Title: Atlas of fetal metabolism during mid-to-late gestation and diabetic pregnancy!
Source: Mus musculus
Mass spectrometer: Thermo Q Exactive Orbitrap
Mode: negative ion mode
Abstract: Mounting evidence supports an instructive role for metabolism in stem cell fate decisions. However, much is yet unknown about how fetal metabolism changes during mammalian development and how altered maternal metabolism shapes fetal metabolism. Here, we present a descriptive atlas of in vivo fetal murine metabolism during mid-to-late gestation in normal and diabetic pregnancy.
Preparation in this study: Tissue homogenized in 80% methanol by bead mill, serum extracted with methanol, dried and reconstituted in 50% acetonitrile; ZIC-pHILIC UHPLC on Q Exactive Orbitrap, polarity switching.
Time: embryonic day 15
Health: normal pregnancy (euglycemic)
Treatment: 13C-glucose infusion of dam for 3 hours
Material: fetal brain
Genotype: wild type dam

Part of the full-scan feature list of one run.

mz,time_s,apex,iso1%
188.0913,125,2.2e5,-
182.9876,125,1.2e5,-
182.9543,125,9.4e4,-
184.0598,125,8.6e4,-
192.0595,125,6.4e4,-
201.0753,125,4.9e4,-
97.0278,125,2.2e4,-
876.5176,128,2.2e4,-
186.1119,131,1.5e5,-
242.0059,131,6.8e4,-
184.9662,131,5.1e4,-
214.9868,131,3.8e4,-
665.2985,131,3.7e4,-
105.0540,131,2.3e4,-
126.0003,131,2.2e4,-
141.0176,131,1.8e4,-
238.0378,131,1.7e4,-
91.0204,134,1.1e5,-
231.1337,134,3.8e4,-
192.1015,134,1.8e4,-
232.1176,137,8.5e4,-
156.0650,137,4.4e4,-
283.2821,137,4.0e4,-
167.0521,137,2.4e4,-
188.0335,137,1.5e4,-
296.0808,141,1.4e5,-
171.1122,141,1.8e4,-
176.0371,144,2.3e5,14
120.9918,144,1.8e5,-
121.0120,144,1.8e5,-
77.0379,144,8.3e4,-
146.0230,144,4.5e4,-
99.0071,144,4.2e4,-
127.0497,144,2.6e4,-
122.0672,144,1.8e4,-
188.9848,147,6.5e4,-
146.0264,147,6.3e4,-
139.0053,147,4.1e4,-
154.9968,147,2.8e4,-
116.0701,147,2.3e4,-
128.0701,147,1.7e4,-
241.0816,150,1.8e5,19
121.0236,150,1.7e5,-
242.9815,150,1.0e5,-
121.0619,150,9.0e4,-
123.9004,150,7.6e4,-
114.9347,150,6.5e4,-
121.0160,150,5.8e4,-
304.0772,150,5.7e4,-
277.0584,150,4.6e4,-
411.1866,150,4.3e4,-
132.9276,150,4.3e4,-
132.8661,150,3.9e4,-
293.1746,150,3.2e4,-
361.0444,150,2.4e4,-
160.0234,150,1.9e4,-
183.0646,150,1.8e4,-
77.0129,150,1.6e4,-
323.0870,150,1.4e4,-
285.0715,150,1.4e4,-
121.0384,153,2.0e5,-
130.9294,153,9.7e4,-
121.0455,153,8.1e4,-
105.9343,153,5.0e4,-
116.9327,153,2.9e4,-
174.0757,153,2.7e4,-
125.8986,153,2.3e4,-
107.9326,153,2.2e4,-
125.8974,153,2.0e4,-
479.2126,153,1.7e4,-
121.0635,156,2.3e5,-
121.0465,156,8.2e4,-
121.0198,156,7.3e4,-
121.0352,156,4.8e4,-
166.0644,156,1.9e4,-
138.9398,156,1.5e4,-
121.0091,160,9.1e4,-
182.9286,160,4.8e4,-
144.0648,160,4.3e4,-
166.9557,160,2.4e4,-
197.0213,160,2.2e4,-
210.0063,160,1.5e4,-
151.0496,163,1.2e5,-
250.0354,163,9.9e4,-
122.9658,163,6.2e4,-
138.0544,163,4.8e4,-
188.9378,163,4.0e4,-
172.0599,163,3.4e4,-
166.0285,163,3.1e4,-
290.0280,163,2.7e4,-
215.0458,163,2.3e4,-
166.1095,163,2.2e4,-
211.0361,163,2.2e4,-
186.0754,163,1.9e4,-
137.0339,163,1.9e4,-
173.9560,163,1.9e4,-
312.0097,163,1.9e4,-
94.9914,163,1.6e4,-
421.1665,163,1.6e4,-
277.1181,163,1.4e4,-
